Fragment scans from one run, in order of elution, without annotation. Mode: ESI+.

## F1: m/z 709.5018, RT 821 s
strong (>30%): 641.513 642.513
medium (5-30%): 643.509 706.152 707.464
weak (<5%): 641.413

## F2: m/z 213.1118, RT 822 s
strong (>30%): 213.112
medium (5-30%): 172.106 184.085

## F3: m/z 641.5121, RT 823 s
strong (>30%): 641.512
weak (<5%): 135.117 137.100 171.012 241.221 303.234 311.286 337.273 351.196 373.299 379.259 391.307 433.700 494.577 515.359 575.978 577.193 605.674 626.595 634.267 636.782 637.910 638.073 638.796 639.370 639.410 639.512 639.896

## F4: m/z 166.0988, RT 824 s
strong (>30%): 124.088 166.099
medium (5-30%): 81.043 108.079 124.058 126.091 136.098 148.091 149.086
weak (<5%): 149.065

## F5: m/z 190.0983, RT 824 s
strong (>30%): 190.098
medium (5-30%): 81.051 84.044 100.078 120.967 121.968 125.070 147.937 148.033 148.087 149.065 150.058 164.955 165.964 167.941 172.091

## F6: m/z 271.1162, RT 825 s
strong (>30%): 148.091 151.125 159.043 210.094 213.115 214.119 217.148 232.066 255.158

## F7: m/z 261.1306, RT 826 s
strong (>30%): 261.130
medium (5-30%): 90.975 124.062 145.100 147.083 154.036 154.979 158.967 159.056 161.109 171.103 179.101 180.949 202.043 204.088 214.980 220.103 228.895 238.006 239.020 243.142 251.902 256.012 259.168

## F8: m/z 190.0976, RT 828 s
strong (>30%): 190.099
medium (5-30%): 80.947 84.046 90.961 106.907 107.059 108.082 125.072 127.082 136.098 147.932 148.089 149.085 150.051 150.089 165.967 172.086 173.070 185.965

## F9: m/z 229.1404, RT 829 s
strong (>30%): 229.141
medium (5-30%): 119.972 149.071 163.967
weak (<5%): 106.067 142.991 172.087 173.944 184.886 188.973 189.112 204.989 211.128

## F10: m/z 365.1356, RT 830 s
strong (>30%): 365.138
medium (5-30%): 90.975 137.053 147.078 162.997 239.229 281.175 285.236 297.063 342.124 362.959

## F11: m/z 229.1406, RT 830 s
strong (>30%): 229.141
medium (5-30%): 119.974 145.957 148.080 163.967 189.106 211.128
weak (<5%): 108.043 117.957 121.970 130.086 142.991 149.074 165.961 172.090 176.133 186.990 187.100 189.084 227.288

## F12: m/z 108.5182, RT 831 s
strong (>30%): 98.952

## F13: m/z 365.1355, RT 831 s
strong (>30%): 365.134
medium (5-30%): 90.977 140.980 146.980 200.059 243.096 245.093 265.117 299.886 320.863
weak (<5%): 137.054 226.949 252.849 305.202 363.176 363.244

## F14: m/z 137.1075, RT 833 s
strong (>30%): 137.105
medium (5-30%): 120.036

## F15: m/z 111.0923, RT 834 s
strong (>30%): 97.011 111.094
medium (5-30%): 88.004 97.089 106.017 109.137
weak (<5%): 82.937

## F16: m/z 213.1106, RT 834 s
strong (>30%): 213.114
medium (5-30%): 129.104 130.088 131.006 160.004 170.078 180.083

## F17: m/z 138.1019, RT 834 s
strong (>30%): 138.102
medium (5-30%): 79.013 120.075

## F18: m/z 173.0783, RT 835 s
strong (>30%): 173.079
medium (5-30%): 130.060
weak (<5%): 87.045

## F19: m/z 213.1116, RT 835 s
strong (>30%): 213.113
medium (5-30%): 116.972 130.086 145.043 171.189
weak (<5%): 129.049 133.086 133.971 135.085 145.063 171.090 183.104

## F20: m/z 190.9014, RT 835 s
strong (>30%): 87.981 93.032 93.057 107.084 108.904 109.079 125.065 133.064 147.011 149.929 150.094 167.941 173.081 174.089 175.100 175.121 190.905

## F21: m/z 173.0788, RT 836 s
strong (>30%): 173.080
medium (5-30%): 117.980 130.062
weak (<5%): 87.093 114.037 132.070 155.070 163.993

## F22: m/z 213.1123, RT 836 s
strong (>30%): 213.112
medium (5-30%): 130.058 130.084 139.153 145.045 146.084

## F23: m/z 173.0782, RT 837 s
strong (>30%): 173.077
weak (<5%): 114.064 130.059 132.080 148.978

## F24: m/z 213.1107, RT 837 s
strong (>30%): 213.114
medium (5-30%): 91.053 141.063 145.084 172.077 174.080 211.088
weak (<5%): 155.061

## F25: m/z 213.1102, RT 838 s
strong (>30%): 213.113
medium (5-30%): 187.124
weak (<5%): 94.012 129.044 133.100 161.107

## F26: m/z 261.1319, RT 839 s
strong (>30%): 261.133
medium (5-30%): 153.986 179.067 189.094 194.014 202.052 206.113 221.143 238.001 245.064 251.909

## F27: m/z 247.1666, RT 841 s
strong (>30%): 124.087 247.164
medium (5-30%): 125.080 164.086 202.090 205.108
weak (<5%): 148.054 163.958 189.115 206.159 206.965 230.893

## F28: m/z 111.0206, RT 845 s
strong (>30%): 88.006 97.011 106.014

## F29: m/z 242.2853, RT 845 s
strong (>30%): 242.287
medium (5-30%): 99.122 102.064 106.952 107.948 107.965 133.985 173.107 174.102 190.988 202.114 218.003 233.882
weak (<5%): 178.103

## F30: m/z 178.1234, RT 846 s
strong (>30%): 178.121
medium (5-30%): 119.046 151.121 161.107 162.105 164.112

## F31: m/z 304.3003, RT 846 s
strong (>30%): 304.298
medium (5-30%): 90.977 91.055 122.095 125.085 176.114 212.241 261.166 302.168
weak (<5%): 80.047 101.070 132.979 167.825 172.992 195.999 213.239 302.139 302.299

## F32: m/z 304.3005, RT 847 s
strong (>30%): 304.305
medium (5-30%): 90.983 91.054 142.964 148.014 162.998 190.015 202.099 212.238 231.113 239.111 249.102 259.049 302.155
weak (<5%): 191.163 235.168 246.098 302.318

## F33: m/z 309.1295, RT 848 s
strong (>30%): 309.131
medium (5-30%): 116.972 162.010 174.062 185.113 227.138 235.040 238.105 242.010 251.265 255.164 264.095 292.106 307.148 307.191
weak (<5%): 249.111

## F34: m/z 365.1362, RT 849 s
strong (>30%): 365.137
medium (5-30%): 90.975 99.044 153.995 158.963 162.999 179.091 226.948 249.110 298.979 307.159 357.799 363.165 363.211

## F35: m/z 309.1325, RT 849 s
strong (>30%): 309.131
medium (5-30%): 121.073 174.005 185.109 252.120 258.914 261.160 263.157 307.146
weak (<5%): 90.977 217.998 242.928 267.061 307.054 307.178

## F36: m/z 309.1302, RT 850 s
strong (>30%): 309.132
medium (5-30%): 106.953 107.965 167.035 172.053 173.983 186.013 226.947 244.080 249.112 253.136 264.079 274.105 286.015 307.146 307.189 307.280

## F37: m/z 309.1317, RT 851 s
strong (>30%): 309.132
medium (5-30%): 90.975 233.182 250.986 253.140 261.119 265.090 307.116 307.161
weak (<5%): 122.034 197.044 228.122 244.073 267.067 282.130 288.100 307.189

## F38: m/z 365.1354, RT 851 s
strong (>30%): 365.137
medium (5-30%): 90.979 206.119 226.955 259.184 293.171 298.993 363.221
weak (<5%): 101.070 127.148 158.967 177.107 180.994 223.133 243.103 307.126 319.228

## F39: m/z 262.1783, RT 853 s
strong (>30%): 174.966 178.091 188.105 189.096 203.119 219.124 243.875 244.890 251.908 260.106
medium (5-30%): 204.111

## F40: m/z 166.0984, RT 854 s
strong (>30%): 124.086 166.100
medium (5-30%): 83.060 107.007 124.111 125.095 126.104 148.083
weak (<5%): 139.100

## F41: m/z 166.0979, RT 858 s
strong (>30%): 124.086 166.100
medium (5-30%): 83.064 84.063 84.077 120.976 122.086 125.076 125.110 148.084
weak (<5%): 135.956

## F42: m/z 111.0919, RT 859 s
strong (>30%): 111.092
medium (5-30%): 88.003

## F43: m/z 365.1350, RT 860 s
strong (>30%): 365.136
medium (5-30%): 121.024 128.957 226.954 228.959 243.915 317.254 322.966 363.214
weak (<5%): 187.118

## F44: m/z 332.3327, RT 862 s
strong (>30%): 332.334
medium (5-30%): 91.057 160.117 240.262 290.949 294.984 330.132 330.233
weak (<5%): 290.899

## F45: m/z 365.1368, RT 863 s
strong (>30%): 365.136
medium (5-30%): 158.965 226.951 233.033
weak (<5%): 227.957 296.922 335.054 363.103 363.177 363.220

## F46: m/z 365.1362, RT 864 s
strong (>30%): 365.135
medium (5-30%): 90.978 137.060 158.964 197.116 226.949 230.997 262.090 289.147 293.146 308.176 363.134
weak (<5%): 158.985 162.998 226.902 244.100 252.872 282.228 295.090 303.201 306.286 324.147 324.876 326.873 344.059 362.072 363.170 363.208

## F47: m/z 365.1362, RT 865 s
strong (>30%): 90.976 365.139
medium (5-30%): 158.966 175.112 190.022 226.952 240.124 325.182 362.977 363.172 363.287
weak (<5%): 363.258

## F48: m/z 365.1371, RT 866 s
strong (>30%): 365.135
medium (5-30%): 90.977 117.082 150.075 158.971 209.116 226.954 230.990 327.653 342.016 363.199
weak (<5%): 83.011 184.886 307.175 309.283 321.901 335.115 363.170 363.255

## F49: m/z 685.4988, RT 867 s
strong (>30%): 617.515 618.513
medium (5-30%): 301.212 619.520 683.347 683.425 685.504
weak (<5%): 90.976 168.187 426.322 471.573 533.012 617.281 643.742 664.750 681.697

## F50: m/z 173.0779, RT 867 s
strong (>30%): 173.078
medium (5-30%): 90.977 130.062
weak (<5%): 167.955

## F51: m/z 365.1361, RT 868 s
strong (>30%): 365.135
medium (5-30%): 90.975 226.948 305.174 306.077
weak (<5%): 101.069 118.086 158.958 224.092 230.986 234.155 249.107 283.135 293.085 295.111 296.868 306.267 319.107 319.147 343.180 363.212 363.292

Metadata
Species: Mus musculus
MS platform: maXis
Study: CalTech murine model autism study
Keywords: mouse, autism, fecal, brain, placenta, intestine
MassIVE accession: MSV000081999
